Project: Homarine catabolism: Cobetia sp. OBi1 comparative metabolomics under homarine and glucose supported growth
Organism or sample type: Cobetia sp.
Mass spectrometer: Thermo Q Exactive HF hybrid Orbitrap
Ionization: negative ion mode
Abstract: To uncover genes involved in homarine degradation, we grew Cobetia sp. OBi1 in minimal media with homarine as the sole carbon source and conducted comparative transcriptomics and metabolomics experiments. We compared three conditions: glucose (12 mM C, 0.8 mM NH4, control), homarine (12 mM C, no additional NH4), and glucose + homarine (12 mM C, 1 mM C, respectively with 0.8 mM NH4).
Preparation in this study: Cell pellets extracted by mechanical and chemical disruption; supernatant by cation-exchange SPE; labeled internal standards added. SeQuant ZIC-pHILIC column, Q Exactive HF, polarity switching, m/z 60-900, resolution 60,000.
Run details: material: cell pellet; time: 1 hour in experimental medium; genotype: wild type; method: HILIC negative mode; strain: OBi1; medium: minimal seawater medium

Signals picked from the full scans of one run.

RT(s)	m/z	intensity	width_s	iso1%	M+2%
552	287.070	3.8e5	16	15	-
557	89.969	3.1e5	32	-	-
562	94.924	8.1e5	60	-	-
563	246.057	4.7e5	86	-	-
564	117.066	4.7e5	15	-	-
565	159.077	1.6e7	18	6	1
565	195.054	1.2e6	17	9	37
565	251.077	3.5e5	17	-	-
566	112.998	3.3e5	23	-	-
566	98.973	3.7e5	75	-	-
568	134.894	9.5e5	57	-	-
568	217.014	5.5e5	16	8	-
568	248.052	4.1e5	69	-	-
570	141.066	1.5e8	16	7	-
570	177.043	3.5e7	16	6	35
570	213.020	4.8e6	16	6	68
570	142.063	1.1e6	15	5	-
570	74.939	9.6e5	28	-	-
570	199.025	3.0e5	15	-	-
571	61.987	8.4e6	52	-	-
573	96.969	4.5e7	81	0	38
573	97.972	5.7e5	76	-	-
573	87.972	5.6e5	32	-	-
573	80.974	4.4e5	56	-	-
576	92.927	1.2e6	87	-	-
577	70.945	7.0e6	33	-	-
578	195.976	8.7e5	14	-	-
578	197.973	4.6e5	14	-	-
578	144.969	3.2e5	13	-	-
579	72.942	5.6e6	36	-	-
579	142.972	9.4e5	12	-	-
579	94.924	8.1e5	25	-	-
579	193.979	6.8e5	14	-	-
579	201.088	4.5e5	19	-	-
580	74.939	1.2e6	14	-	-
580	140.975	9.4e5	12	-	-
580	87.971	8.9e5	8	-	-
580	89.969	5.9e5	11	-	-
580	125.945	3.3e5	10	-	-
580	123.948	3.1e5	12	-	-
583	167.020	3.7e5	18	-	-
585	136.862	2.9e5	86	-	-
589	134.864	6.8e5	89	-	-
590	132.867	1.0e6	91	-	-
590	330.919	4.0e5	12	29	49
592	245.043	3.4e6	11	7	2
593	175.061	4.3e6	11	8	1
593	215.033	2.8e6	10	7	33
593	130.956	1.1e6	38	-	-
593	132.953	4.0e5	97	-	-
593	160.061	3.2e5	7	-	-
595	210.931	1.7e6	13	-	-
595	169.833	7.9e5	7	-	-
595	167.836	6.4e5	8	-	-
595	209.934	4.0e5	13	-	-
595	171.831	3.8e5	8	-	-
596	208.934	4.4e6	15	-	-
596	112.998	3.3e5	21	-	-
597	286.912	6.6e5	23	-	-
597	288.909	3.0e5	21	-	-
599	123.901	5.9e5	14	-	-
602	166.054	6.4e5	41	-	-
603	118.050	1.3e6	13	4	-
610	128.032	1.3e6	17	3	4
610	116.928	4.1e5	39	-	-
611	173.957	4.2e5	29	-	-
614	232.925	5.2e5	31	-	-
615	61.987	2.5e6	9	-	-
615	95.979	1.2e6	42	-	-
618	172.957	4.1e6	29	-	-
618	154.947	1.2e6	29	-	-
624	115.003	4.4e5	15	8	-
624	344.183	3.2e5	12	16	-
625	61.987	2.6e6	9	-	-
627	215.033	2.3e6	11	6	31
627	359.120	3.3e5	8	14	-
628	242.052	4.3e5	11	9	-
631	61.987	2.6e6	11	-	-
633	195.051	4.5e7	13	7	1
634	399.095	2.5e6	10	14	4
634	391.110	2.0e6	7	14	4
634	398.099	7.0e5	10	-	-
638	463.131	8.7e6	11	18	4
638	83.024	1.1e6	80	-	-
638	107.035	7.4e5	14	-	-
638	65.013	4.2e5	5	-	-
638	91.029	3.4e5	20	-	-
639	267.072	2.0e8	12	-	-
639	237.062	8.4e5	15	12	-
639	123.901	5.2e5	65	-	-
640	289.054	8.2e5	15	14	-
640	255.233	5.8e5	94	-	-
642	535.152	2.3e7	10	20	6
642	268.076	2.1e7	12	19	2
642	241.012	6.0e5	10	-	-
642	471.116	5.4e5	15	19	-
643	88.039	1.7e6	12	4	-
643	91.058	6.8e5	10	-	-
643	557.134	5.7e5	16	-	-
644	61.996	8.6e5	14	-	-
644	112.998	3.7e5	163	-	-
644	61.001	3.2e5	6	-	-
644	210.059	3.0e5	17	-	-
645	106.040	3.0e6	6	6	-
645	61.987	2.8e6	23	-	-
645	127.050	1.0e6	12	7	-
645	132.056	4.0e5	7	-	-
645	92.024	3.5e5	5	-	-
646	145.061	1.8e7	12	6	1
646	121.028	7.7e5	5	-	-
648	447.136	7.0e5	15	19	-
648	107.035	3.9e5	6	-	-
650	118.050	4.6e5	13	-	-
651	165.019	3.2e6	8	8	-
651	121.029	1.2e6	7	7	-
651	441.038	3.6e5	7	13	-
652	193.035	5.4e5	10	-	-
653	325.126	9.8e5	8	13	-
653	319.027	3.5e5	7	13	-
654	217.030	7.5e5	16	-	-
655	89.023	1.2e6	33	-	-
656	113.023	1.6e6	19	-	-
656	101.023	1.6e6	19	5	-
656	161.045	9.6e5	26	9	-
656	143.034	7.7e5	18	9	-
657	242.052	5.5e5	17	-	-
658	215.033	2.3e6	16	7	2
658	71.013	2.1e6	21	4	-
658	179.056	1.5e6	30	-	-
658	359.120	7.0e5	14	14	-
658	346.056	3.9e5	17	-	-
658	351.041	3.6e5	16	13	-
659	76.969	1.4e6	136	-	-
659	155.058	3.1e5	21	-	-
660	337.126	1.7e6	11	15	3
660	87.008	4.4e5	47	-	-
661	331.028	6.0e5	13	14	-
661	337.114	3.8e5	11	11	-
662	96.976	1.2e6	77	-	-
663	157.061	3.5e7	13	7	1
663	94.979	3.3e7	152	-	-
663	95.979	1.7e6	103	-	-
666	172.957	1.9e6	17	-	-
666	104.034	6.5e5	7	-	-
666	662.103	5.9e5	15	24	7
666	83.024	8.2e5	19	-	-
666	154.947	5.2e5	18	-	-
671	188.056	1.3e7	10	7	1
671	144.066	4.4e5	11	-	-
672	241.012	3.1e5	10	-	-
676	214.048	5.6e6	13	5	2
678	96.976	9.2e5	6	-	-
680	168.027	1.2e6	19	-	-
680	65.013	5.7e5	4	-	-
680	61.001	5.3e5	13	-	-
681	293.100	5.1e5	13	16	-
682	146.045	1.9e8	14	6	1
682	102.055	2.1e7	14	4	-
682	315.081	1.2e6	17	12	-
682	296.038	9.7e5	20	-	-
682	147.042	6.7e5	13	-	-
682	123.901	4.3e5	105	-	-
682	129.018	3.1e5	13	-	-
683	128.034	2.2e7	17	5	-
683	61.996	7.2e5	8	-	-
684	61.987	2.4e6	5	-	-
684	96.976	8.1e5	5	-	-
684	61.001	6.5e5	27	-	-
685	212.075	8.0e7	195	10	4
685	80.964	1.5e6	397	-	-
685	210.059	3.8e5	14	-	-
685	93.033	3.1e5	153	-	-
686	74.024	4.7e5	15	-	-
687	267.073	1.1e6	5	11	-
687	68.013	4.0e5	6	-	-
688	61.987	2.6e6	10	-	-
690	500.203	1.4e6	8	6	-
692	217.083	8.5e5	14	8	-
692	320.011	6.6e5	13	11	-
693	353.150	2.7e6	13	-	-
693	218.067	2.5e6	11	9	-
693	110.984	1.0e6	12	-	-
693	78.958	4.6e5	13	-	-
693	352.146	3.6e5	13	-	-
694	200.056	1.3e6	11	11	-
694	118.050	3.9e5	9	-	-
698	486.187	4.3e5	11	-	-
698	98.024	3.5e5	81	-	-
699	61.987	2.4e6	17	-	-
699	88.039	2.2e6	13	-	-
700	132.029	2.0e7	12	5	1
700	115.003	3.5e5	12	-	-
701	305.996	3.7e5	14	16	-
702	65.013	4.2e5	6	-	-
703	174.088	6.7e5	13	9	-
703	154.011	3.2e5	14	-	-
704	131.082	6.1e5	13	-	-
709	96.976	9.4e5	35	-	-
710	268.086	5.3e5	13	-	-
714	172.957	3.9e6	23	-	-
714	173.957	4.3e5	22	14	-
714	120.056	3.0e5	10	-	-
715	154.947	1.1e6	22	-	-
715	232.925	3.5e5	21	-	-
716	274.105	8.1e5	10	-	-
718	171.006	1.2e6	13	-	-
722	147.029	1.3e7	10	6	1
722	129.018	1.9e6	10	7	-
722	103.039	3.5e5	11	-	-
724	121.043	9.7e6	11	4	1
724	77.053	4.7e5	10	-	-
725	117.018	9.1e6	10	4	-
725	91.029	5.8e5	48	-	-
725	73.028	5.4e5	13	-	-
726	267.072	2.5e6	4	-	-
726	61.987	2.4e6	14	-	-
726	141.066	1.4e6	4	-	-
726	134.894	5.6e5	3	-	-
726	80.916	3.5e5	5	-	-
726	208.934	3.3e5	5	-	-
728	171.015	1.4e6	10	3	5
729	323.029	1.1e6	13	10	-
732	101.023	1.7e6	11	-	-
733	145.013	5.5e6	10	5	1
733	606.075	4.8e5	12	23	7
733	168.990	2.9e5	12	-	-
734	276.989	4.9e5	11	6	-
734	267.072	4.4e5	4	-	-
737	61.987	2.0e6	9	-	-
742	375.131	3.0e5	12	-	-
743	353.150	3.6e6	12	1	2
743	96.976	6.4e5	29	-	-
743	267.072	6.4e5	3	-	-
743	352.146	4.7e5	12	-	-
743	141.066	4.4e5	3	-	-
743	389.126	3.6e5	5	-	-
744	95.979	9.6e5	40	-	-
744	116.928	4.3e5	58	-	-
745	91.029	5.3e5	18	-	-
752	132.056	7.4e5	36	7	-
752	91.029	6.2e5	5	-	-
752	145.051	5.3e5	20	8	-
752	131.035	4.0e5	4	-	-
752	130.040	3.7e5	4	-	-
752	148.051	3.3e5	15	-	-
752	120.056	3.3e5	32	-	-
752	105.045	3.1e5	41	-	-
752	118.040	2.9e5	9	-	-
754	103.003	3.4e5	10	-	-
755	165.019	1.2e6	10	9	-
757	65.013	5.7e5	4	-	-
759	115.003	9.9e5	13	5	-
760	133.013	9.2e6	11	4	1
764	61.987	1.7e6	12	-	-
765	259.023	8.5e5	14	9	-
766	134.894	3.2e5	6	-	-
767	96.976	5.2e5	6	-	-
773	482.102	6.2e5	16	22	9
776	96.976	5.2e5	6	-	-
777	289.033	4.7e5	17	8	-
778	61.987	2.2e6	12	-	-
786	565.048	6.4e5	11	17	7
791	175.036	9.7e5	11	7	-
792	132.029	8.1e5	11	4	-
795	95.979	7.2e5	35	-	-
802	61.987	1.7e6	12	-	-
804	171.991	2.2e6	9	-	-
805	259.023	1.0e6	16	8	2
807	275.089	4.0e6	11	11	2
807	137.040	3.3e5	12	-	-
808	297.071	3.0e5	13	12	-
813	116.928	6.3e5	70	-	-
815	61.987	1.5e6	9	-	-
815	189.088	9.3e5	14	-	-
815	194.906	4.1e5	31	-	-
822	116.928	6.9e5	5	-	-
823	205.035	5.9e5	9	7	-
824	270.926	4.0e5	4	-	-
827	88.987	1.5e6	9	-	-
829	61.995	1.1e7	36	-	-
829	140.976	3.6e6	8	-	-
829	95.983	1.9e6	8	-	-
830	176.997	5.8e5	8	-	-
830	95.951	4.6e5	15	-	-
830	198.927	3.2e5	10	-	-
831	505.856	8.6e5	8	-	-
831	390.863	5.7e5	9	-	-
831	294.891	5.6e5	11	-	-
831	620.850	5.4e5	8	-	-
831	407.889	4.0e5	8	-	-
831	114.935	3.0e5	151	-	-
832	96.959	1.1e9	15	0	5
832	194.927	1.6e8	15	0	9
832	79.956	2.7e6	15	-	-
832	176.916	2.2e6	14	-	-
832	174.937	1.0e6	33	-	-
832	84.008	6.1e5	21	-	-
832	100.959	4.6e5	14	-	-
833	97.958	8.6e6	15	-	-
833	62.996	8.4e6	241	3	-
833	292.895	4.0e6	10	-	-
833	195.927	2.6e6	15	-	-
833	61.001	5.9e5	8	-	-
833	314.877	5.0e5	16	-	-
833	227.106	4.0e5	17	-	-
834	96.976	2.0e6	18	-	-
834	97.963	1.6e6	16	-	-
834	448.916	3.9e5	14	-	-
834	198.919	3.5e5	17	-	-
835	96.712	1.0e6	6	-	-
835	97.207	1.0e6	6	-	-
835	65.013	6.0e5	10	-	-
835	134.035	3.9e5	14	-	-
835	61.116	3.8e5	6	-	-
835	97.009	3.2e5	9	-	-
836	216.909	1.9e6	20	-	-
836	254.894	3.4e5	24	-	-
838	97.009	4.6e5	4	-	-
839	61.987	2.7e6	22	-	-
839	128.034	1.4e6	80	-	-
839	98.966	6.7e5	24	-	-
840	61.001	8.3e5	18	-	-
844	96.942	8.4e5	6	-	-
844	91.029	5.5e5	43	-	-
844	96.978	5.3e5	5	-	-
844	92.024	4.0e5	15	-	-
844	96.712	3.7e5	6	-	-
844	112.998	3.0e5	130	-	-
845	107.035	1.4e6	15	-	-
845	145.051	4.7e5	15	-	-
846	118.941	9.5e5	30	-	-
846	131.035	3.8e5	5	-	-
846	120.056	3.5e5	78	-	-
846	105.045	3.2e5	43	-	-
854	294.994	3.8e5	9	-	-
854	344.030	3.3e5	5	-	-
855	246.062	3.9e5	12	11	-
857	191.019	8.2e6	8	7	2
857	111.008	5.3e5	11	-	-
860	96.969	1.4e6	104	-	-
861	134.894	3.3e5	5	-	-
865	94.979	8.8e6	488	-	-
866	254.991	5.2e5	11	7	-
869	61.987	1.6e6	22	-	-
876	92.024	3.7e5	43	-	-
883	194.927	7.5e5	4	-	-
883	134.894	5.7e5	4	-	-
888	96.976	3.3e5	9	-	-
890	61.987	1.6e6	51	-	-
890	134.894	3.5e5	4	-	-
895	134.894	9.2e5	4	-	-
895	267.072	5.6e5	4	-	-
895	146.045	5.2e5	7	-	-
895	141.066	4.9e5	6	-	-
895	136.891	3.1e5	4	-	-
895	194.927	2.9e5	5	-	-
896	96.976	3.1e5	9	-	-
902	197.808	3.4e5	4	-	-
903	98.966	3.6e5	16	-	-
904	96.976	3.2e5	14	-	-
905	91.029	5.1e5	41	-	-
906	61.001	3.0e5	32	-	-
911	134.894	9.4e5	4	-	-
911	146.045	5.3e5	4	-	-
911	141.066	4.8e5	4	-	-
911	267.072	4.6e5	5	-	-
911	98.966	3.7e5	11	-	-
911	194.927	3.3e5	7	-	-
919	134.894	9.3e5	4	-	-
919	141.066	4.4e5	4	-	-
919	146.045	4.2e5	4	-	-
919	267.072	4.0e5	4	-	-
919	136.891	2.9e5	4	-	-
927	194.906	1.0e6	119	-	-
930	91.029	7.3e5	4	-	-
930	65.013	5.9e5	6	-	-
930	136.051	3.7e5	13	-	-
930	82.029	3.4e5	13	-	-
930	122.035	3.2e5	12	-	-
930	96.976	3.1e5	17	-	-
935	61.987	1.6e6	10	-	-
939	116.928	2.2e6	130	-	-
941	202.119	5.9e5	23	-	-
946	61.987	1.4e6	26	-	-
947	95.979	4.6e5	33	-	-
961	96.976	3.1e5	25	-	-
962	91.029	5.6e5	27	-	-
966	135.944	5.4e5	124	7	-
981	95.979	4.3e5	5	-	-
981	112.936	3.6e5	4	-	-
982	100.985	3.9e5	178	-	-
987	112.936	6.9e5	6	-	-
987	96.976	3.1e5	23	-	-
989	80.964	1.1e6	137	-	-
989	135.944	5.7e5	15	-	-
997	91.029	6.4e5	23	-	-
998	61.987	1.5e6	14	-	-
998	132.056	6.6e5	25	-	-
998	95.979	4.7e5	118	-	-
998	96.976	2.9e5	8	-	-
